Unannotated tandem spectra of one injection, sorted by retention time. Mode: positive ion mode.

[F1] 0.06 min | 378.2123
85.026 26
86.894 15
95.890 20
97.082 52
99.076 39
100.910 23
108.865 29
112.977 38
115.072 37
123.137 49
137.087 23
140.932 56
151.960 20
157.039 24
170.873 19
181.053 17
187.235 16
205.945 17
223.889 15
246.125 21
247.261 15
248.201 23
254.839 22
265.109 16
266.234 17
290.881 17
311.964 15
315.199 61
318.214 19
332.002 21
333.207 37
334.126 18
345.204 15
350.310 17
360.339 64
361.172 100

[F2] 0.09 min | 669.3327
151.108 6
165.215 5
179.148 5
277.110 17
282.846 7
295.218 82
296.064 7
313.004 6
314.877 5
327.050 5
339.062 8
340.036 28
369.297 9
370.981 7
386.036 7
467.001 6
484.592 9
546.569 5
557.540 5
563.597 5
569.370 5
571.384 6
581.529 5
593.355 5
606.859 12
608.050 5
623.419 5
624.298 5
634.257 7
644.009 7
647.858 7
650.708 13
652.157 100
659.630 5
669.331 5

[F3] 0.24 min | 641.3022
118.863 6
151.024 8
156.986 11
165.069 8
179.157 7
211.043 8
222.937 8
232.966 9
249.293 12
267.197 49
278.327 6
291.198 7
293.254 8
307.077 10
339.295 7
340.100 29
351.121 9
393.387 9
439.384 8
441.316 14
452.867 10
455.158 9
483.252 7
484.344 6
509.393 10
512.619 7
523.466 7
553.364 14
565.241 8
582.893 8
596.457 8
605.383 8
606.383 13
623.029 20
624.269 100
636.137 10

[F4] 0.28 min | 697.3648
151.133 18
268.148 18
323.209 100
339.920 46
381.394 11
416.318 21
420.412 13
447.252 14
448.121 15
451.316 12
461.320 19
466.712 13
467.555 19
492.353 16
507.565 13
509.438 11
510.528 14
511.399 17
512.367 17
567.144 11
577.245 16
592.245 14
607.136 20
607.799 16
608.870 19
634.329 35
635.132 17
651.048 12
653.297 19
675.564 12
679.025 75
680.363 69
681.348 26
682.236 12
683.387 14
686.030 12

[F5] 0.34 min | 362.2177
79.027 7
95.024 7
97.034 18
99.106 26
101.061 19
108.927 15
111.050 14
113.075 31
115.024 13
123.120 15
124.095 9
127.126 10
157.155 19
181.115 14
183.071 15
207.861 9
211.147 10
217.092 9
219.118 8
227.831 9
230.205 8
232.135 27
250.062 7
271.194 8
273.331 9
274.203 8
281.106 11
288.209 9
299.108 71
302.191 11
317.084 71
320.850 9
327.251 7
344.230 37
345.188 100
348.277 10

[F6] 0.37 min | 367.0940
115.096 2
123.142 3
213.143 2
293.171 3
308.971 100
311.014 3
321.227 3
322.094 3
323.381 2
340.059 38
348.258 3
349.286 17
350.081 4

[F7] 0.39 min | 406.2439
97.020 15
99.034 19
108.917 9
111.011 9
113.075 8
122.975 20
125.129 9
137.018 9
138.859 9
143.124 8
155.094 9
157.050 11
167.209 8
183.210 8
187.194 13
201.088 12
219.145 8
243.130 7
270.933 8
274.250 7
275.252 8
276.175 100
301.146 8
305.131 6
307.097 7
311.286 7
318.267 10
325.102 23
343.150 93
346.209 17
360.335 8
361.212 56
387.150 10
388.241 38
389.210 23
391.263 12

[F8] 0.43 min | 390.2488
96.960 15
99.096 12
101.009 9
113.117 12
114.941 11
118.914 8
121.090 20
123.024 8
127.136 9
141.118 14
151.061 14
155.096 9
156.104 8
166.964 12
169.076 15
171.192 10
185.198 14
187.064 15
203.044 9
211.096 10
225.143 10
249.102 14
253.189 14
260.273 37
285.237 20
306.143 16
311.337 8
327.183 73
330.291 11
337.181 8
339.291 8
344.214 13
345.281 100
355.211 24
372.331 24
373.230 67

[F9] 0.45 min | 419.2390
85.891 10
113.032 15
123.167 8
124.152 11
149.031 15
152.139 9
153.181 15
169.072 19
229.035 10
249.190 16
254.877 8
265.146 24
267.074 10
271.193 20
275.338 41
299.133 17
303.314 10
313.980 17
315.145 9
316.205 12
327.345 11
339.142 14
345.159 9
355.251 16
356.169 52
357.147 16
359.245 12
373.272 13
374.396 35
375.254 19
377.360 12
384.361 22
389.015 8
391.301 20
401.164 100
402.279 56

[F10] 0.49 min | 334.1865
99.033 20
109.060 37
111.149 15
115.077 51
119.063 13
123.111 21
124.967 7
126.981 11
128.970 9
130.961 10
141.047 7
149.071 18
155.131 15
157.096 19
162.870 16
169.099 32
171.128 18
203.989 16
212.880 10
225.224 15
231.220 24
236.276 13
242.845 17
243.821 8
253.156 19
257.204 24
271.211 17
274.028 36
281.326 18
289.266 29
290.074 7
299.299 10
301.369 11
302.149 9
316.271 43
317.239 100

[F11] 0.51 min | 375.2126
95.046 8
123.043 19
133.152 17
156.202 9
165.045 17
185.191 9
204.878 13
211.050 10
219.931 11
251.217 9
255.106 11
262.876 24
277.177 36
284.993 18
291.233 9
292.203 9
293.163 77
294.013 11
297.163 11
298.224 13
302.204 50
311.193 10
312.278 25
314.208 10
315.118 8
322.372 10
327.228 8
329.178 16
330.251 44
331.277 31
333.032 13
339.147 14
340.174 26
357.225 82
358.215 100
359.166 25

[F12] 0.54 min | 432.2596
99.104 19
112.994 13
127.125 27
142.175 12
217.072 8
241.103 18
242.036 9
265.208 10
275.248 31
279.349 16
289.038 22
303.245 12
320.975 22
322.330 10
323.050 15
328.375 13
329.217 11
335.249 11
345.191 8
352.148 14
354.668 8
355.362 13
357.337 9
370.428 12
371.335 10
372.129 12
373.147 25
375.115 12
387.374 16
388.275 46
389.302 13
391.369 9
397.419 13
398.354 21
415.102 51
416.231 100

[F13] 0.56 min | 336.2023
97.088 31
107.041 9
111.086 13
115.033 66
121.085 6
123.038 10
125.119 12
126.909 9
132.882 9
138.930 34
142.999 7
162.116 11
165.098 12
169.197 8
210.135 25
224.174 7
236.201 10
237.185 12
248.196 32
249.207 13
254.123 12
261.026 13
262.241 7
273.175 28
274.076 19
276.065 13
277.136 8
291.261 18
292.363 10
294.254 12
300.148 30
301.173 8
308.200 8
313.662 29
318.183 100
319.223 73

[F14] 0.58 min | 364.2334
101.094 26
111.140 42
114.906 53
126.954 13
139.100 21
141.062 21
143.136 10
155.061 19
159.189 14
164.866 15
170.918 18
174.148 10
201.208 18
210.224 20
219.008 10
220.168 29
223.112 23
231.233 10
243.298 13
251.046 38
276.250 17
283.117 13
287.334 11
293.334 15
299.976 16
301.046 88
307.218 34
313.390 21
318.390 48
319.236 53
320.193 25
328.285 11
329.282 53
346.174 92
347.299 100
348.038 10

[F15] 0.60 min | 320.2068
68.981 11
85.101 12
97.107 18
99.080 25
101.134 7
112.008 6
115.147 25
123.125 18
125.059 7
154.975 8
157.080 23
159.042 16
161.105 7
167.174 11
169.201 21
173.224 10
181.088 16
185.110 14
202.057 7
203.141 6
204.150 10
213.164 12
226.112 7
229.094 26
241.054 7
245.052 15
253.268 14
256.249 6
257.136 54
275.219 37
278.844 19
285.100 47
289.187 9
291.933 7
302.303 41
303.117 100

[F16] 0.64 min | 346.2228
99.069 12
101.082 4
109.063 5
113.086 2
137.032 3
137.954 4
149.134 3
151.095 6
155.202 4
160.053 9
163.187 9
171.117 4
181.063 8
183.135 9
198.099 8
204.206 4
211.192 4
216.262 9
223.142 3
243.267 7
256.839 2
259.070 7
265.046 4
266.882 4
268.915 9
283.183 27
287.059 3
295.157 9
301.122 41
302.204 4
304.037 2
306.260 7
310.190 3
320.012 3
328.300 19
329.243 100

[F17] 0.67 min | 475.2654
125.141 6
139.181 18
141.074 10
157.176 11
159.195 7
167.120 6
169.087 8
209.197 6
213.216 7
215.161 9
225.134 8
261.234 6
290.190 8
318.210 6
360.391 9
362.317 8
367.276 8
369.307 6
377.261 7
383.294 8
395.315 9
399.264 21
413.258 28
416.460 20
418.492 7
428.403 8
429.716 8
431.261 20
432.119 10
434.668 12
440.677 10
441.430 13
448.299 7
458.454 39
459.305 100
467.888 8

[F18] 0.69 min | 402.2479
113.058 16
133.109 10
135.002 16
145.117 12
175.062 9
197.044 14
212.171 19
218.070 9
226.115 11
229.015 11
231.113 21
241.212 13
255.234 11
261.125 12
262.986 11
271.221 9
283.268 31
284.286 19
305.071 24
313.060 24
326.310 18
329.172 21
340.374 24
342.420 9
343.091 23
344.244 12
344.895 10
349.033 10
358.232 17
358.913 10
360.995 9
361.872 16
366.401 32
367.231 19
385.158 100
386.345 63

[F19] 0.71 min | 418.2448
97.091 17
99.080 6
113.102 16
115.095 8
120.894 7
125.055 11
133.085 8
157.098 9
167.165 9
169.033 10
171.141 14
173.154 8
199.944 7
213.243 14
218.155 10
223.133 6
276.244 6
283.258 7
291.183 11
299.279 8
315.277 18
320.144 15
327.108 18
337.379 7
339.241 6
341.207 8
344.259 8
347.277 9
355.294 26
367.231 8
372.163 7
373.191 50
375.128 9
383.024 30
400.251 85
401.232 100

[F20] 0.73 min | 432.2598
111.100 6
113.136 9
115.111 4
124.994 4
127.135 6
135.066 5
145.111 4
167.166 4
169.109 4
171.057 4
183.115 5
223.207 3
226.986 5
237.108 4
269.300 4
281.342 3
284.259 3
301.365 3
302.291 9
321.032 9
327.147 6
329.313 5
334.216 4
344.051 5
351.205 4
355.316 8
357.351 6
358.950 3
369.119 20
370.170 4
381.290 3
387.271 29
388.135 4
397.260 31
414.110 11
415.242 100

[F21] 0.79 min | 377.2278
99.954 10
101.116 8
111.063 7
127.116 6
143.074 8
145.101 12
157.160 21
158.207 25
159.034 7
169.177 7
170.977 13
183.199 14
219.168 7
223.112 13
224.173 16
247.150 14
263.257 8
267.209 8
273.041 8
278.833 25
279.957 7
283.037 17
289.102 6
291.334 12
293.210 7
303.253 28
316.721 18
319.084 12
333.234 8
341.258 26
342.143 50
349.284 9
358.207 7
359.207 100
360.217 68
368.872 15

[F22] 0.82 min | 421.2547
87.952 11
112.018 8
113.081 15
121.036 8
136.823 11
155.008 67
185.156 18
213.163 15
227.010 9
245.163 9
259.930 9
267.175 12
269.157 10
291.289 8
293.211 11
303.126 23
323.224 13
329.325 10
333.119 9
336.151 20
341.385 8
347.304 9
348.992 13
350.242 20
357.344 16
358.749 9
360.890 38
363.248 32
376.112 69
377.177 23
385.133 16
393.308 10
394.971 8
403.147 100
404.277 40
407.865 10

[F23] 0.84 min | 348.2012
93.123 5
111.131 26
123.101 17
127.101 6
131.135 7
145.966 4
155.191 8
169.079 16
179.135 7
185.097 20
187.229 11
191.123 15
195.244 4
196.043 5
200.999 9
222.180 7
223.217 14
231.168 13
235.103 6
239.154 6
260.160 10
261.316 6
274.220 9
276.983 10
283.930 4
285.113 29
286.261 4
289.142 20
295.262 12
303.219 8
305.039 12
306.220 11
313.177 21
330.341 34
331.130 100
331.733 5

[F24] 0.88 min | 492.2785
149.029 12
150.941 38
162.933 10
197.114 11
231.129 23
235.082 15
256.923 11
265.168 11
270.932 14
279.272 12
281.100 10
287.205 10
307.114 35
319.241 18
321.209 25
339.113 15
343.184 17
363.284 23
381.232 9
389.389 17
394.230 16
395.155 26
405.462 29
408.214 11
419.217 11
431.245 9
432.913 43
435.321 13
445.425 17
449.253 14
457.500 23
458.365 25
465.000 16
475.380 100
476.289 33
483.020 10

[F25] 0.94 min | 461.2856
98.984 13
141.162 37
142.954 11
149.099 17
153.166 17
168.169 15
169.194 10
219.192 14
245.149 19
269.179 24
289.263 19
303.082 46
307.278 45
312.198 18
313.284 12
329.329 32
332.376 11
357.114 14
363.201 19
375.115 20
380.281 13
385.404 13
398.214 31
399.184 19
401.134 29
403.013 26
405.456 19
410.180 17
415.284 12
417.176 77
425.179 13
426.918 16
443.212 89
444.294 100
445.296 34
461.279 10

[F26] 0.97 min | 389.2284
109.139 6
110.959 4
113.131 5
123.092 3
125.122 4
141.004 4
143.083 6
153.005 4
177.222 5
193.112 6
199.002 4
207.155 6
211.003 4
222.199 5
243.057 11
279.094 11
282.176 4
282.834 4
284.971 4
287.135 7
288.893 5
289.886 4
290.988 18
300.122 6
311.301 6
315.088 9
316.947 6
326.917 4
329.206 14
331.093 9
336.107 9
344.310 16
345.186 10
354.329 9
371.228 100
372.254 68

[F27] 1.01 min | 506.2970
113.141 14
121.118 21
123.065 14
125.137 19
141.087 10
157.158 18
182.163 9
187.141 17
231.188 16
245.228 20
246.246 10
294.267 8
297.104 20
332.315 9
333.315 19
345.282 8
371.452 22
376.420 19
393.448 9
403.136 11
409.090 14
410.405 9
414.711 12
418.316 17
420.799 13
422.240 12
443.337 17
444.214 8
446.353 16
461.487 13
463.101 8
470.188 10
471.299 26
484.764 17
488.281 100
489.274 77

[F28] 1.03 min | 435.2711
97.091 15
99.061 15
113.079 19
115.125 11
122.151 7
139.029 9
155.129 6
157.109 24
215.196 6
219.215 8
231.180 6
261.207 7
288.272 6
315.113 8
318.711 6
333.221 7
337.083 9
338.187 7
338.965 11
343.298 11
348.257 10
360.183 21
362.248 20
373.079 12
376.364 23
378.855 7
383.448 7
385.409 11
390.227 9
391.393 26
392.967 7
395.142 13
401.206 55
402.290 14
418.248 70
419.218 100

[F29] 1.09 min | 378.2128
111.981 16
116.154 9
123.132 12
138.104 7
138.961 6
150.893 6
153.110 15
155.118 8
169.142 10
174.978 9
188.113 6
191.163 9
216.169 7
248.313 13
249.274 10
251.095 6
252.109 8
263.190 16
265.132 14
266.032 7
267.261 10
269.286 6
277.235 12
280.987 27
284.118 6
287.174 23
289.271 8
291.146 16
305.196 11
316.242 7
319.197 38
321.125 6
335.031 12
337.300 7
361.109 100
362.073 25

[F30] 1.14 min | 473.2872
122.946 9
214.259 8
229.260 9
255.207 14
269.224 9
271.101 17
294.998 10
305.174 13
315.259 17
317.324 8
341.130 22
343.364 22
344.193 21
353.295 13
355.038 8
361.373 16
375.065 27
377.428 8
379.252 10
385.237 21
387.187 9
388.990 22
396.126 20
399.201 8
410.262 20
413.453 27
415.314 21
417.396 100
421.814 10
428.458 12
429.270 21
438.415 36
454.557 13
455.293 61
456.317 80
463.209 20

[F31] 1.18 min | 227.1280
108.040 2
125.095 3
135.180 2
141.037 3
151.169 2
153.103 2
167.185 3
169.101 100
181.168 8
185.194 5
199.222 3
209.164 38
210.025 12
211.880 2

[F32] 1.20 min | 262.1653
97.070 17
101.135 7
111.118 20
113.005 17
123.063 3
125.138 4
127.091 9
139.176 10
154.899 5
156.173 3
159.121 7
160.054 3
165.085 6
167.176 16
169.104 12
185.174 16
191.067 15
199.026 21
200.046 6
215.987 4
217.236 3
217.963 6
219.004 15
220.102 4
221.238 8
222.065 30
227.212 72
239.154 5
240.065 5
244.235 31
245.232 100

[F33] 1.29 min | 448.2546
97.124 14
109.130 11
111.147 9
113.078 15
115.105 13
123.092 19
125.133 12
141.093 42
159.173 9
169.071 14
171.049 9
179.076 10
185.197 10
243.070 7
289.243 16
290.194 46
301.236 9
306.207 6
308.357 23
309.271 6
318.236 22
343.368 8
371.329 23
381.322 19
385.219 17
389.158 8
390.085 10
392.464 8
397.213 23
401.373 8
402.298 7
403.458 11
413.422 26
430.085 30
431.220 100
432.111 18

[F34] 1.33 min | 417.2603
96.122 5
112.942 6
127.067 7
137.048 6
155.133 6
165.134 7
167.165 5
195.227 5
211.270 10
223.280 5
253.204 6
255.061 7
269.229 7
271.050 5
285.118 5
297.206 6
311.048 5
312.344 8
315.255 5
319.004 32
322.396 6
327.349 10
329.246 10
336.089 4
345.170 9
354.211 9
357.042 26
358.993 7
361.245 5
375.016 5
381.400 34
382.264 19
389.321 5
399.219 100
400.304 55
412.056 5

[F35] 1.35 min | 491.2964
110.025 6
111.034 10
157.121 7
183.165 12
188.113 10
209.055 13
211.125 19
233.186 9
261.178 6
271.014 8
281.134 9
286.145 17
305.209 9
317.051 9
328.899 12
330.990 6
335.356 7
359.269 6
361.218 13
371.151 29
379.420 11
385.244 10
393.199 16
403.052 16
408.971 6
417.290 11
429.288 17
431.147 15
432.946 16
440.327 13
456.240 34
459.284 6
465.966 6
473.182 100
474.346 63
475.204 7

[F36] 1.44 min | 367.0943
123.112 2
137.162 3
149.180 2
165.127 4
179.178 3
181.188 4
193.124 3
197.203 2
233.269 3
237.166 4
253.173 3
264.240 2
277.125 3
291.849 2
295.233 2
305.304 5
307.345 8
309.057 100
309.662 3
321.323 6
323.212 5
331.193 8
340.140 43
349.265 32
350.179 3

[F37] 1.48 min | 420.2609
91.042 9
99.053 10
111.130 20
123.147 13
135.142 6
157.056 18
169.201 14
171.222 7
181.208 6
183.089 10
201.215 6
212.116 7
230.175 11
232.277 6
247.180 16
271.112 7
275.113 8
283.140 12
289.096 8
290.226 19
315.321 8
323.185 9
329.202 9
343.132 10
346.245 6
357.201 16
360.242 12
361.291 9
362.409 16
367.374 7
369.656 10
375.108 14
384.735 8
385.348 17
401.999 52
403.189 100

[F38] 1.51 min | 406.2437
95.127 4
99.092 11
113.054 11
115.127 4
123.995 3
135.084 4
139.177 4
148.944 5
155.029 5
180.023 4
185.184 4
187.227 8
194.034 6
195.234 3
197.088 4
200.981 8
229.138 4
249.197 4
259.220 5
276.178 11
308.113 5
318.018 4
321.964 5
339.338 5
343.214 14
345.247 9
347.300 9
348.138 4
353.162 4
359.177 5
361.153 8
370.258 8
371.126 18
384.024 7
388.110 16
389.157 100

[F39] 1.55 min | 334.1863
97.060 23
99.137 20
101.108 11
109.116 18
111.095 25
123.135 8
125.011 6
126.944 7
137.098 9
149.071 17
157.077 6
162.184 6
164.999 6
169.046 31
171.100 23
172.071 7
193.202 7
197.139 6
213.984 7
220.178 18
225.270 11
227.076 6
231.159 11
239.039 6
248.939 6
256.212 7
266.182 10
272.087 6
274.303 8
275.148 15
289.157 39
299.065 15
306.191 8
315.000 10
316.965 100
319.824 11

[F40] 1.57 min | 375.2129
103.126 10
109.146 6
120.993 9
131.164 7
132.961 14
137.136 7
145.120 7
157.137 9
159.128 11
165.083 7
194.188 6
217.133 6
247.256 10
256.920 14
261.091 12
270.293 25
275.127 11
277.174 18
287.195 17
288.173 7
289.197 8
293.309 6
300.279 7
312.152 11
315.093 23
315.855 8
331.097 18
334.147 14
339.173 14
340.303 19
345.145 12
347.154 9
354.813 8
357.211 100
358.204 70
359.119 25

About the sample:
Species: Homo sapiens
Mass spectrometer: LTQ Orbitrap Velos
Sample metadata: time: 0 h; extract: MPLEx chloroform phase (lipids); method: lipidomics, positive mode, HSS T3 column, LTQ Orbitrap Velos; treatment: mock infection; material: primary human microvascular endothelial cells
Data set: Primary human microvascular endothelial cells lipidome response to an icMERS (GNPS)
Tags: omics, lipidomics, MERS-CoV
Repository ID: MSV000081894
